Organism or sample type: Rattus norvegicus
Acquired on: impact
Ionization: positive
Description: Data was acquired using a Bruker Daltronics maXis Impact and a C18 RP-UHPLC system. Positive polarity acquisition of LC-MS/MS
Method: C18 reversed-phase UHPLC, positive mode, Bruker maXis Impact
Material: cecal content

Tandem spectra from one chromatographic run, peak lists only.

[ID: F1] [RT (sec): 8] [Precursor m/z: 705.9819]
Peak m/z	Relative
644.0077	1.00
705.9804	0.26
602.0298	0.13
645.0135	0.12
582.0214	0.05
603.0244	0.04
657.9852	0.04
643.9155	0.03

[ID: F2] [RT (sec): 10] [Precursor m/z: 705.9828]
Peak m/z	Relative
644.0107	1.00
705.9850	0.38
645.0139	0.16
602.0172	0.12
685.9770	0.06
646.0234	0.05
582.0192	0.04

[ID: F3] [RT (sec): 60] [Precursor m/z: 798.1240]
Peak m/z	Relative
160.0747	1.00
177.1012	0.20
622.0303	0.17
161.0777	0.12

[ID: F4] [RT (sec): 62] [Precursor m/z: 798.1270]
Peak m/z	Relative
160.0752	1.00
177.1016	0.28
622.0290	0.21
161.0781	0.10
623.0261	0.02

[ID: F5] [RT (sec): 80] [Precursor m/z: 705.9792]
Peak m/z	Relative
644.0115	1.00
705.9796	0.32
602.0183	0.20
645.0066	0.14
622.0345	0.06
685.9796	0.05

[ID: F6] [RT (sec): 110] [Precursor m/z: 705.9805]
Peak m/z	Relative
644.0098	1.00
705.9846	0.31
645.0153	0.14
602.0177	0.13

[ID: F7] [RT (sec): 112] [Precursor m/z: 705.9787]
Peak m/z	Relative
644.0113	1.00
705.9835	0.30
645.0124	0.14
602.0225	0.13
622.0280	0.07
582.0100	0.05
685.9808	0.05

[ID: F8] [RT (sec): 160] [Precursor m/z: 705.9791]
Peak m/z	Relative
644.0087	1.00
705.9791	0.39
602.0237	0.22
645.0139	0.13
685.9664	0.05

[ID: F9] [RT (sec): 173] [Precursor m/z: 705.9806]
Peak m/z	Relative
644.0129	1.00
705.9749	0.25
602.0229	0.20
645.0135	0.18
622.0378	0.06
603.0294	0.05
643.9049	0.05

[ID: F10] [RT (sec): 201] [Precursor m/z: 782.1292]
Peak m/z	Relative
144.0799	1.00
161.1066	0.25
622.0281	0.19
145.0840	0.10
162.1100	0.04
623.0302	0.02

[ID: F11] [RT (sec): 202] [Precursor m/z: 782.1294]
Peak m/z	Relative
144.0796	1.00
161.1073	0.30
622.0289	0.17
145.0834	0.08
623.0266	0.03
162.1111	0.02

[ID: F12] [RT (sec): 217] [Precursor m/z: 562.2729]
Peak m/z	Relative
217.0809	1.00
346.1250	0.70
189.0861	0.48
201.1235	0.20
218.0860	0.12
217.1546	0.12
171.0753	0.12
347.1271	0.10
229.1182	0.10
328.1125	0.08
102.0555	0.07
183.1090	0.07
445.1934	0.07
129.1006	0.06
241.0809	0.05
318.1297	0.05
154.0485	0.05
118.0856	0.04
417.1958	0.04
126.0551	0.04
190.0901	0.04
199.0693	0.04
346.1955	0.03
72.0810	0.03
171.1105	0.03
218.1516	0.03
84.0451	0.03
212.1019	0.03

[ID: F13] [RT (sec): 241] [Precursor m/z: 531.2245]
Peak m/z	Relative
301.0726	1.00
302.0744	0.16
253.1412	0.14
251.1245	0.11
86.0970	0.06
303.0717	0.06
164.0717	0.05
129.1009	0.03
226.0238	0.03
254.1435	0.03
215.1371	0.03
187.1089	0.03
143.1120	0.03
304.0677	0.02
201.1368	0.02
136.0740	0.02
84.0833	0.02

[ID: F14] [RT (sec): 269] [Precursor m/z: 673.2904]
Peak m/z	Relative
673.2897	1.00
344.1730	0.74
343.1665	0.35
469.2569	0.26
548.2059	0.24
345.1755	0.23
470.2613	0.07
549.2020	0.05
120.0823	0.05
201.1215	0.04
129.1001	0.04
343.1306	0.03
110.0693	0.03
468.2548	0.03
387.0714	0.03
346.1804	0.03
671.3030	0.03
70.0639	0.03
471.2538	0.03
136.0733	0.02
86.0950	0.02
215.1383	0.02
531.1755	0.02
368.2057	0.02
383.2056	0.02
104.0521	0.02
201.0957	0.02
383.1259	0.02

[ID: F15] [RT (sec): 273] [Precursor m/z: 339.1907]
Peak m/z	Relative
164.0701	1.00
136.0750	0.28
182.0802	0.17
165.0731	0.08
83.0855	0.04
183.0823	0.04
126.0891	0.03
120.0789	0.03
205.0516	0.02

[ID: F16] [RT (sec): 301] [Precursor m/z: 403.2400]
Peak m/z	Relative
331.2094	1.00
332.2161	0.15
349.2197	0.11
367.2231	0.10
273.1444	0.08
241.1234	0.06
133.1031	0.06
385.2343	0.06
147.0779	0.06
95.0863	0.05
333.2220	0.05
173.1307	0.05
187.1156	0.05
213.1342	0.05
229.1575	0.05
157.1001	0.04
159.1153	0.04
131.0862	0.04
339.2278	0.04
287.1204	0.04
180.1030	0.04
121.1007	0.04
351.2329	0.04
171.1102	0.04
183.1166	0.04
237.1305	0.04
358.2155	0.03
107.0860	0.03

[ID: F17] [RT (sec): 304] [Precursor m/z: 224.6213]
Peak m/z	Relative
157.0598	1.00
97.0282	0.90
114.0546	0.41
129.0657	0.12
140.0351	0.05
158.0611	0.05
132.0670	0.05
86.0588	0.04

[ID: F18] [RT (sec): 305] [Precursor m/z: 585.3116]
Peak m/z	Relative
157.0603	1.00
527.2410	0.28
439.1505	0.26
457.1624	0.21
227.1394	0.19
319.1137	0.15
369.0709	0.12
414.1544	0.11
509.2322	0.10
249.0391	0.10
158.0651	0.07
194.0463	0.07
387.0798	0.07
231.0267	0.06
357.1665	0.06
359.1791	0.05
203.0526	0.05
558.0234	0.05
213.0196	0.05
440.1490	0.05
245.1476	0.05
458.1619	0.05
528.2325	0.05
510.2289	0.04
583.2907	0.04
361.1389	0.04
396.1383	0.04
359.1434	0.04

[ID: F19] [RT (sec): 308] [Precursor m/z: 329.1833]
Peak m/z	Relative
329.1831	1.00
260.0615	0.15
237.0435	0.15
219.0366	0.10
235.0506	0.09
253.1930	0.08
148.0714	0.07
217.0533	0.07
95.0839	0.07
194.0408	0.07
107.0836	0.06
119.0840	0.06
249.0369	0.05
173.1335	0.05
145.1007	0.05
171.1119	0.05

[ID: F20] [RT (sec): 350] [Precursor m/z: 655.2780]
Peak m/z	Relative
655.2763	1.00
652.4077	0.08
463.2344	0.07
361.2133	0.06
236.1302	0.05
653.4016	0.05
159.1149	0.03

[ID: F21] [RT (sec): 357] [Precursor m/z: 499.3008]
Peak m/z	Relative
499.3023	1.00
497.3230	0.16
481.2956	0.15
482.2933	0.10
497.2823	0.07
162.0519	0.05
483.2927	0.04
187.1514	0.04
479.2891	0.04
107.0505	0.04
199.1477	0.04
464.2842	0.04

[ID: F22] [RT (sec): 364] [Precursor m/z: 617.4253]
Peak m/z	Relative
315.1675	1.00
202.0831	0.65
327.1673	0.30
313.1515	0.22
540.0052	0.19
316.1702	0.15
325.1514	0.14
148.0726	0.12
558.0153	0.07
477.9904	0.06
203.0864	0.06
180.1009	0.05
328.1727	0.05
314.1553	0.04
455.9840	0.03
393.9714	0.03
326.1557	0.03
413.9753	0.03
415.9730	0.03
475.9960	0.03
331.9521	0.02

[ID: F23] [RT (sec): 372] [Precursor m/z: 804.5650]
Peak m/z	Relative
415.2817	1.00
357.2781	0.83
413.2660	0.75
449.2582	0.26
358.2806	0.25
416.2845	0.22
414.2711	0.20
180.1012	0.18
447.2405	0.17
450.2578	0.09
355.2647	0.09
161.1317	0.07
431.2552	0.06
337.2363	0.05
305.1852	0.05
787.5201	0.05
303.1738	0.05
373.2764	0.04
448.2469	0.04
788.5215	0.04
411.2521	0.04
433.2838	0.04
391.2828	0.04
359.2772	0.03
432.2526	0.03
451.2689	0.03
429.2470	0.03
163.1507	0.03

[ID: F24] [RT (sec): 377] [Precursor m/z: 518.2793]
Peak m/z	Relative
449.2574	1.00
467.2691	0.84
431.2473	0.80
413.2372	0.44
432.2529	0.28
450.2625	0.27
495.2664	0.19
447.2425	0.17
465.2551	0.16
468.2694	0.16
515.3654	0.15
414.2395	0.11
516.3654	0.08
466.2560	0.08
395.2245	0.07
451.2563	0.07
433.2499	0.07
429.2291	0.05
485.2836	0.05
469.2702	0.05
496.2693	0.04
448.2493	0.04
415.2432	0.04
477.2496	0.04

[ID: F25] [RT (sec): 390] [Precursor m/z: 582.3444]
Peak m/z	Relative
146.0598	1.00
174.0553	0.73
192.0653	0.55
355.2628	0.15
175.0565	0.11
162.0537	0.09
208.0610	0.08
193.0704	0.07
561.3099	0.07
563.3164	0.06
465.2608	0.05
356.2599	0.05
190.0477	0.05
147.0611	0.05
163.0590	0.05
135.1160	0.05
449.2671	0.04

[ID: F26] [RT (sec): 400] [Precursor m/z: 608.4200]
Peak m/z	Relative
357.2782	1.00
449.2575	0.40
358.2812	0.23
467.2686	0.16
431.2461	0.14
450.2600	0.14
447.2413	0.08
468.2724	0.05
403.2679	0.05
147.1153	0.05
432.2546	0.04
247.1660	0.04
451.2617	0.04
161.1302	0.03
175.1454	0.03
221.1501	0.03
413.2390	0.03
359.2859	0.03
215.1823	0.03
339.2712	0.03
394.7640	0.03
133.1001	0.02
243.2137	0.02
135.1154	0.02
189.1642	0.02
229.1544	0.02
321.2552	0.02
467.2112	0.02

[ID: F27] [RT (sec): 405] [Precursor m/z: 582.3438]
Peak m/z	Relative
146.0598	1.00
192.0652	0.94
355.2633	0.85
174.0546	0.77
356.2656	0.22
175.0574	0.15
193.0686	0.14
449.2573	0.09
199.1469	0.08
357.2730	0.08
147.0587	0.07
213.1631	0.06
561.3137	0.05
245.1550	0.05
563.3281	0.04

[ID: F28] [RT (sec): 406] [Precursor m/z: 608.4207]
Peak m/z	Relative
357.2788	1.00
449.2582	0.47
358.2848	0.29
467.2730	0.25
431.2466	0.25
450.2611	0.11
468.2741	0.06
339.2702	0.06
161.1313	0.05
275.2051	0.05
432.2444	0.04
261.1790	0.04
201.1657	0.04
109.1012	0.04
447.2441	0.04
605.3273	0.04
605.3865	0.04
214.0437	0.04
449.1975	0.04
412.2828	0.03
403.2651	0.03
135.1133	0.03
229.1956	0.03
606.3376	0.03
358.2401	0.03
453.2543	0.03
235.1684	0.03
243.2087	0.03

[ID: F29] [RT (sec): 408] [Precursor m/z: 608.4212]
Peak m/z	Relative
357.2791	1.00
449.2553	0.54
358.2823	0.27
467.2680	0.21
431.2482	0.20
450.2606	0.13
275.1979	0.07
247.1694	0.06
468.2754	0.06
447.2471	0.05
432.2486	0.05
149.1311	0.04
412.2765	0.04
215.1776	0.04
161.1313	0.04
421.2780	0.04
413.2451	0.04
339.2644	0.04
403.2699	0.04
175.1473	0.04
135.1157	0.04
229.1944	0.03
261.1819	0.03
221.1523	0.03
147.1153	0.03
243.2109	0.03
415.2758	0.03
201.1640	0.03

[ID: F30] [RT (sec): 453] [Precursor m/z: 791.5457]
Peak m/z	Relative
451.2725	1.00
791.5517	0.42
433.2638	0.31
452.2732	0.17
434.2610	0.12
415.2465	0.08

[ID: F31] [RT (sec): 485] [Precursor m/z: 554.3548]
Peak m/z	Relative
554.3535	1.00
117.0904	0.06
518.3469	0.05

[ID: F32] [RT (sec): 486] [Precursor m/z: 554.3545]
Peak m/z	Relative
554.3539	1.00
518.3464	0.08
89.0602	0.06
525.3463	0.05
375.2605	0.04

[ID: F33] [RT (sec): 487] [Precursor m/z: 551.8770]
Peak m/z	Relative
359.0009	1.00
117.0533	0.97

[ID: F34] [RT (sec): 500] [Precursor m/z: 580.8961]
Peak m/z	Relative
117.0893	1.00
579.2932	0.81
175.1322	0.75

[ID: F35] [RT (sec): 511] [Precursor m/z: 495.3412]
Peak m/z	Relative
495.3424	1.00
493.3237	0.07
133.0850	0.06
283.1771	0.04

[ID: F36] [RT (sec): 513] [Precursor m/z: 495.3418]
Peak m/z	Relative
495.3427	1.00
453.3316	0.11
133.0855	0.09
155.0109	0.07
413.3240	0.05
337.2028	0.05
493.2841	0.05
283.1696	0.05

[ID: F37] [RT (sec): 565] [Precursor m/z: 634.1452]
Peak m/z	Relative
634.1459	1.00
357.0652	0.70
358.0652	0.61
356.0682	0.40
223.0597	0.32
355.0629	0.25
225.0571	0.25
301.0563	0.23
300.0565	0.23
287.0038	0.21
224.0612	0.20
285.0065	0.19
362.0244	0.19
359.0609	0.19
302.0562	0.18
374.0951	0.17
286.0074	0.16
361.0216	0.15
226.0452	0.11
299.0567	0.11
360.0253	0.11
227.0379	0.10
432.0792	0.10
372.1020	0.09
431.0827	0.09
373.0946	0.08
375.0900	0.07
630.7403	0.07

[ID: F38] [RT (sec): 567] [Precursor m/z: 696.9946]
Peak m/z	Relative
117.0896	1.00
505.3266	0.73
447.2895	0.72
175.1311	0.71
693.4395	0.71
157.1206	0.67
563.3699	0.65
331.2096	0.61
389.2468	0.58
233.1713	0.56
186.1234	0.36
115.0731	0.36
313.1926	0.34
693.7733	0.33

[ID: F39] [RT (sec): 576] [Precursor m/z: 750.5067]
Peak m/z	Relative
750.5059	1.00
117.0909	0.12
433.2675	0.11
389.2539	0.08
87.0421	0.08
175.1298	0.08
607.3956	0.07
549.3518	0.07
747.4808	0.07
277.2024	0.07
491.3150	0.07
747.1342	0.07
563.3679	0.06
447.2917	0.06
693.7680	0.06
747.8024	0.06
608.3943	0.05

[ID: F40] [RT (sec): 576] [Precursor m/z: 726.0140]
Peak m/z	Relative
117.0898	1.00
175.1310	0.72
722.8040	0.49
447.2896	0.47
505.3251	0.38
723.4723	0.37
723.1484	0.31
621.4202	0.30
233.1673	0.28
563.3724	0.28
389.2522	0.28
137.1065	0.26
679.4438	0.25
157.1239	0.24
622.4210	0.24
284.8060	0.23
108.0850	0.23
681.4600	0.22

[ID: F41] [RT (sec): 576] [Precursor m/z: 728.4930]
Peak m/z	Relative
728.4908	1.00
563.3724	0.10
117.0879	0.09
157.1006	0.09
505.3279	0.09
186.1236	0.08
447.2907	0.06
175.1298	0.06
157.1205	0.05
389.2454	0.05
99.0787	0.05
371.2336	0.05
115.0735	0.05
621.4147	0.04
331.2073	0.04
725.4642	0.03
448.2978	0.03
622.4077	0.03
679.4417	0.03
313.1922	0.03
564.3689	0.03
523.3179	0.03
233.1718	0.03

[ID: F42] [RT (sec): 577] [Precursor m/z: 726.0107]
Peak m/z	Relative
175.1312	1.00
117.0890	0.98
505.3344	0.71
389.2406	0.54
447.2883	0.45
563.3669	0.43
87.0415	0.35
157.1004	0.34
233.1725	0.32
722.7956	0.32
133.0856	0.26
186.1158	0.26
621.4128	0.25
679.4468	0.24
177.1132	0.23
157.1192	0.22
723.4611	0.22
158.9625	0.21
564.3671	0.20
59.0519	0.18

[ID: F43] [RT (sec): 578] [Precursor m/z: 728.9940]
Peak m/z	Relative
728.9936	1.00
727.4786	0.26
447.2846	0.15
505.3276	0.10
117.0888	0.10
186.1215	0.09
679.4487	0.09
563.3723	0.07
389.2450	0.06
726.7934	0.06
727.1273	0.06
157.1010	0.05
175.1319	0.05
621.4080	0.05
680.4591	0.04
622.4219	0.04
87.0421	0.04
390.2487	0.04
506.3298	0.03
512.3085	0.03
133.0840	0.03
157.1238	0.03
115.0704	0.03
178.1105	0.02
371.2372	0.02
99.0778	0.02
720.4962	0.02

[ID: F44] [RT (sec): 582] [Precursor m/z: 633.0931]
Peak m/z	Relative
629.7354	1.00
117.0896	0.87
505.3192	0.66
133.0837	0.64
233.1799	0.60
563.3636	0.52
357.0674	0.51
630.0598	0.49
99.0792	0.47
103.0378	0.45
389.2459	0.44
157.1215	0.44
631.3948	0.42
630.7509	0.40
285.0050	0.38
448.2895	0.34
389.2171	0.33
491.2802	0.31
630.4087	0.31
177.1117	0.30
184.8851	0.30
561.3436	0.30
355.0608	0.29
447.2686	0.29
87.0437	0.28
349.1806	0.28

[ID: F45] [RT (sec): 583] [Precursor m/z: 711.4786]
Peak m/z	Relative
133.0845	1.00
115.0738	0.95
117.0886	0.85
175.1314	0.82
99.0786	0.77
708.1160	0.66
659.0912	0.51
87.0430	0.49
708.4501	0.43
233.1756	0.39
607.3722	0.38
439.2672	0.36
477.2932	0.36
653.4023	0.36

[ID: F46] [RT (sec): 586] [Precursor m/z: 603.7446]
Peak m/z	Relative
117.0892	1.00
447.2842	0.97
601.4566	0.79
184.8881	0.75
601.0488	0.65
389.2463	0.53
448.2904	0.53
133.0856	0.49
551.3298	0.47
564.3688	0.45
490.3087	0.43
432.2693	0.41
563.3738	0.41
371.2400	0.40
234.1773	0.39
433.2737	0.38
215.1422	0.38
313.1908	0.38
600.7234	0.37
87.0431	0.37
197.1084	0.36
89.0581	0.35

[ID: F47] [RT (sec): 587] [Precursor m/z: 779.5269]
Peak m/z	Relative
779.5231	1.00
776.5062	0.25
776.8392	0.20
776.1680	0.19
447.2853	0.09
375.2335	0.07
777.1650	0.07
117.0883	0.06
777.5156	0.06
175.1297	0.05
505.3207	0.05
549.3607	0.05
563.3763	0.05
621.4150	0.05
723.4747	0.04
157.1195	0.04
237.1556	0.04
665.4222	0.03
371.2385	0.03
679.4554	0.03
564.3799	0.03
775.8147	0.03
491.3286	0.02

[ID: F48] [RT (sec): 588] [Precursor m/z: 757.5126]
Peak m/z	Relative
757.5117	1.00
447.2870	0.14
175.1305	0.12
117.0893	0.11
505.3324	0.09
563.3740	0.08
389.2450	0.08
157.1037	0.07
679.4558	0.06
621.4092	0.06
186.1238	0.06
313.1932	0.05
390.2507	0.05
448.2895	0.04
133.0825	0.04
331.1972	0.04
291.2157	0.04
622.4150	0.03
738.5016	0.03
87.0425	0.03
99.0800	0.03
737.4938	0.03
506.3435	0.03
144.0754	0.03
503.3204	0.03
233.1740	0.02
561.3644	0.02
564.3736	0.02

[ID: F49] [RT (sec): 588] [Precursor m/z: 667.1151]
Peak m/z	Relative
117.0899	1.00
99.0806	0.94
175.1305	0.86
133.0837	0.66
233.1707	0.66
664.0940	0.61
622.0222	0.59
177.1098	0.56
333.1857	0.55
157.1191	0.50
665.4247	0.48
87.0409	0.44
446.2750	0.43
284.8107	0.42
435.2412	0.42
535.3359	0.42
479.2795	0.40
551.3324	0.40
108.0844	0.39
103.0356	0.38
468.2853	0.37
89.0588	0.36
521.3296	0.36
333.1487	0.35
349.1821	0.34
419.2610	0.34
491.3075	0.34
449.2691	0.34

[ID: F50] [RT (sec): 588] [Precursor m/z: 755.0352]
Peak m/z	Relative
117.0890	1.00
175.1293	0.94
447.2855	0.68
505.3266	0.63
621.4142	0.62
563.3671	0.59
157.1190	0.51
389.2458	0.48
215.1421	0.42
679.4568	0.39
157.1023	0.37
737.4963	0.37
99.0771	0.34
233.1742	0.34
331.2056	0.29
177.1089	0.28
751.4882	0.28
186.1213	0.23
448.2950	0.22
622.4208	0.20
115.0721	0.20
698.7913	0.19
751.8168	0.19
291.2128	0.18
313.1965	0.18
371.2359	0.18
564.3695	0.17
752.1487	0.17

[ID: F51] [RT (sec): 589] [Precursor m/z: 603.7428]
Peak m/z	Relative
117.0904	1.00
175.1285	0.78
600.7144	0.78
600.3769	0.69
601.4573	0.57
506.3295	0.55
133.0839	0.48
157.1192	0.47
389.2398	0.43
345.2032	0.41
563.3789	0.39
505.3411	0.38
